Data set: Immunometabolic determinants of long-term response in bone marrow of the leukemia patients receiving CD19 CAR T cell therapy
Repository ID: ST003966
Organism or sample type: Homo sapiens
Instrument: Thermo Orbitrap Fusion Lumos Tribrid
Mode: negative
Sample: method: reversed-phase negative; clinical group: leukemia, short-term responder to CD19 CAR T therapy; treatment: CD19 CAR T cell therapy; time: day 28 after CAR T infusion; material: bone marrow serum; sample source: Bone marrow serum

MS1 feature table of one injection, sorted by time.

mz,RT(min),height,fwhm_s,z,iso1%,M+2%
314.994,1.56,8.7e5,6,1,9,-
530.056,1.56,7.9e5,5,-,-,-
456.996,1.56,7.2e5,5,1,19,-
176.028,1.56,6.7e5,6,-,-,-
151.055,1.56,5.0e5,5,-,-,-
196.044,1.56,3.5e5,4,-,-,-
684.025,1.56,3.2e5,4,-,-,-
745.061,1.56,3.1e5,4,1,37,-
771.068,1.56,3.0e5,4,1,34,-
658.018,1.56,2.9e5,4,1,36,-
429.044,1.56,2.7e5,5,-,-,-
415.056,1.56,2.7e5,4,-,-,-
442.014,1.56,2.4e5,4,-,-,-
443.003,1.56,2.4e5,3,-,-,-
525.032,1.56,2.2e5,6,-,-,-
431.036,1.57,1.2e6,5,1,14,-
405.029,1.57,7.8e5,5,-,-,-
583.015,1.57,4.1e5,5,-,-,-
330.973,1.57,3.7e5,6,-,-,-
184.955,1.57,3.4e5,6,-,-,-
293.012,1.57,3.2e5,6,-,-,-
451.984,1.57,2.9e5,4,-,-,-
435.959,1.57,2.6e5,5,-,-,-
526.032,1.57,2.4e5,4,-,-,-
430.989,1.58,9.0e5,5,1,20,-
461.966,1.58,6.9e5,5,1,19,-
217.027,1.58,6.0e5,7,-,-,-
173.009,1.58,5.2e5,5,-,-,-
558.004,1.58,4.7e5,6,1,23,-
452.971,1.58,3.7e5,6,1,22,-
453.018,1.58,3.4e5,5,-,-,-
310.969,1.58,3.1e5,5,-,-,-
285.930,1.58,3.1e5,8,-,-,-
572.280,1.58,3.0e5,3,-,-,-
549.009,1.58,2.4e5,6,-,-,-
487.973,1.58,2.1e5,6,-,-,-
433.017,1.58,2.0e5,5,-,-,-
256.972,1.59,5.2e5,6,-,-,-
263.032,1.60,3.3e5,6,-,-,-
248.979,1.60,2.5e5,6,-,-,-
